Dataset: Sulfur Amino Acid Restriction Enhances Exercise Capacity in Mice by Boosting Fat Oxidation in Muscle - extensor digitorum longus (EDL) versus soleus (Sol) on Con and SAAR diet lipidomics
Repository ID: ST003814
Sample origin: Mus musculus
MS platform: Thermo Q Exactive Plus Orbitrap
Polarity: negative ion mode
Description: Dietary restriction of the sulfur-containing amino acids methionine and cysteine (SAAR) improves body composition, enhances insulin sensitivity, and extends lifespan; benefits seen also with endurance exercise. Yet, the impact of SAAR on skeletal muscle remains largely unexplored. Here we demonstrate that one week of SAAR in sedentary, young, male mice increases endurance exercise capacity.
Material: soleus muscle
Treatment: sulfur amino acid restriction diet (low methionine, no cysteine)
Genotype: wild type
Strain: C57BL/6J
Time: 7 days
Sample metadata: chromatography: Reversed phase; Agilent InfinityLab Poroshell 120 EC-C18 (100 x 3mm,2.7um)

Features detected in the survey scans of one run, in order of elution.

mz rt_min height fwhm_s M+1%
523.276 19.59 1.2e5 71 -
337.236 19.61 9.2e5 82 -
746.784 19.61 1.6e5 34 -
489.234 19.61 1.3e5 77 -
733.628 19.63 7.6e5 10 56
934.565 19.63 4.5e5 11 50
987.766 19.66 4.1e5 10 74
963.721 19.66 2.8e5 10 83
287.114 19.66 2.3e5 85 -
553.875 19.66 2.2e5 91 -
430.341 19.66 2.1e5 63 -
405.213 19.73 2.3e5 64 -
463.256 19.73 1.6e5 63 -
242.176 19.75 1.1e6 81 -
431.337 19.75 8.7e5 63 26
249.150 19.75 5.4e5 77 -
373.187 19.75 3.3e5 67 -
275.150 19.75 2.1e5 64 -
449.240 19.75 2.1e5 67 -
429.213 19.75 1.6e5 71 -
235.974 19.75 1.5e5 61 -
325.202 19.75 1.3e5 87 -
333.192 19.75 1.2e5 60 -
461.240 19.77 2.0e5 70 -
371.171 19.77 1.7e5 64 -
234.158 19.77 1.5e5 70 -
479.250 19.77 1.4e5 71 -
467.250 19.77 1.4e5 67 -
341.233 19.77 1.3e5 93 -
535.312 19.77 1.2e5 68 -
221.852 19.80 3.7e5 85 -
331.177 19.80 2.3e5 71 -
445.244 19.80 2.0e5 47 -
489.270 19.80 1.8e5 64 -
433.245 19.80 1.8e5 47 -
243.180 19.84 1.7e5 81 -
465.235 19.84 1.3e5 73 -
942.739 19.87 3.2e5 11 63
347.171 19.87 2.4e5 66 -
255.197 19.87 2.0e5 84 -
591.609 19.87 1.4e5 14 -
963.766 19.89 4.0e5 8 64
431.229 19.89 3.1e5 67 -
939.721 19.89 3.0e5 10 72
941.732 19.89 2.2e5 10 -
283.192 19.89 2.1e5 84 -
725.642 19.89 1.5e5 66 -
385.187 19.89 1.4e5 47 -
459.224 19.89 1.3e5 66 -
889.751 19.91 5.1e5 8 60
865.706 19.91 3.7e5 8 60
447.224 19.91 2.3e5 64 -
214.145 19.91 1.5e5 78 -
519.280 19.91 1.4e5 71 -
365.267 19.94 6.3e5 88 -
989.781 19.94 2.6e5 10 69
391.198 19.94 2.3e5 66 -
449.293 19.94 2.3e5 74 38
403.198 19.94 2.2e5 77 -
227.129 19.94 2.0e5 94 -
393.268 19.94 1.6e5 47 -
235.134 19.94 1.5e5 82 -
487.255 19.94 1.4e5 63 -
503.286 19.94 1.3e5 64 -
329.161 19.96 4.0e5 74 -
405.286 19.96 1.9e5 63 -
389.219 19.96 1.7e5 66 -
371.208 19.96 1.6e5 70 -
965.736 19.96 1.6e5 10 85
747.989 19.96 1.5e5 59 -
419.193 19.96 1.4e5 64 -
891.722 19.98 8.8e5 10 69
341.109 19.98 4.4e5 73 -
488.331 19.98 2.6e5 49 -
389.182 19.98 2.5e5 64 -
493.266 19.98 1.6e5 56 -
473.240 19.98 1.6e5 68 -
477.270 19.98 1.5e5 66 -
407.193 19.98 1.5e5 64 -
459.260 19.98 1.3e5 64 -
233.155 20.01 8.0e5 71 -
317.161 20.01 4.8e5 46 -
271.119 20.01 3.6e5 75 -
523.331 20.01 3.2e5 70 -
387.203 20.01 2.8e5 67 -
209.067 20.01 2.7e5 35 -
375.202 20.01 2.0e5 70 -
415.234 20.01 1.9e5 64 -
250.145 20.01 1.9e5 73 -
207.031 20.01 1.8e5 77 -
476.338 20.01 1.7e5 42 -
505.266 20.01 1.6e5 68 -
401.218 20.01 1.6e5 74 -
491.250 20.01 1.5e5 60 -
421.209 20.01 1.4e5 49 -
431.193 20.01 1.4e5 71 -
401.182 20.01 1.3e5 74 -
209.155 20.01 1.3e5 98 -
748.987 20.03 3.2e5 36 51
253.093 20.03 2.0e5 60 -
433.208 20.03 1.9e5 43 -
228.161 20.03 1.7e5 77 -
419.229 20.03 1.6e5 64 -
241.083 20.03 1.4e5 61 -
345.156 20.05 3.3e5 66 -
357.192 20.05 2.8e5 68 -
217.108 20.05 2.3e5 84 -
699.602 20.05 2.1e5 28 55
461.313 20.05 1.9e5 68 -
962.596 20.05 1.8e5 14 45
517.265 20.05 1.4e5 59 -
746.992 20.05 1.4e5 36 -
761.660 20.08 7.8e5 8 57
241.108 20.08 4.0e5 73 -
415.198 20.08 1.6e5 77 -
491.287 20.08 1.5e5 64 -
355.177 20.08 1.3e5 80 -
475.255 20.10 1.8e5 66 -
605.624 20.10 1.6e5 40 -
445.208 20.10 1.5e5 71 -
359.208 20.10 1.2e5 75 -
451.290 20.12 1.9e5 71 -
507.281 20.12 1.5e5 73 -
229.145 20.15 3.3e5 92 -
338.240 20.15 2.0e5 78 -
944.756 20.19 7.2e5 11 68
943.752 20.22 5.9e5 8 -
967.798 20.22 3.2e5 8 60
787.828 20.22 2.4e5 26 46
970.771 20.22 1.5e5 7 -
905.737 20.22 1.5e5 8 -
801.843 20.22 1.4e5 40 -
967.754 20.22 1.3e5 15 -
201.113 20.24 4.3e5 92 -
867.722 20.26 4.0e5 8 65
891.766 20.26 2.4e5 8 69
893.738 20.31 1.1e6 11 66
215.129 20.31 3.7e5 93 -
329.233 20.31 1.5e5 88 -
917.782 20.33 9.0e5 10 65
253.145 20.33 1.3e5 95 -
619.641 20.36 1.2e5 15 -
451.256 20.38 1.5e5 71 -
327.254 20.38 1.4e5 126 -
491.340 20.40 1.3e5 68 -
423.260 20.43 1.3e5 25 -
969.814 20.52 2.8e5 8 68
699.619 20.54 4.5e5 31 45
789.691 20.54 2.1e5 10 68
990.628 20.54 1.6e5 11 72
633.656 20.56 4.3e5 13 43
907.754 20.59 2.0e5 11 64
972.788 20.61 5.8e5 13 69
864.576 20.66 4.5e5 6 62
892.608 20.66 3.6e5 6 -
971.783 20.66 2.8e5 11 -
671.561 20.66 1.6e5 7 -
933.769 20.68 3.5e5 11 81
960.787 20.68 1.3e5 10 83
895.753 20.73 6.7e5 8 57
647.672 20.87 2.5e5 14 49
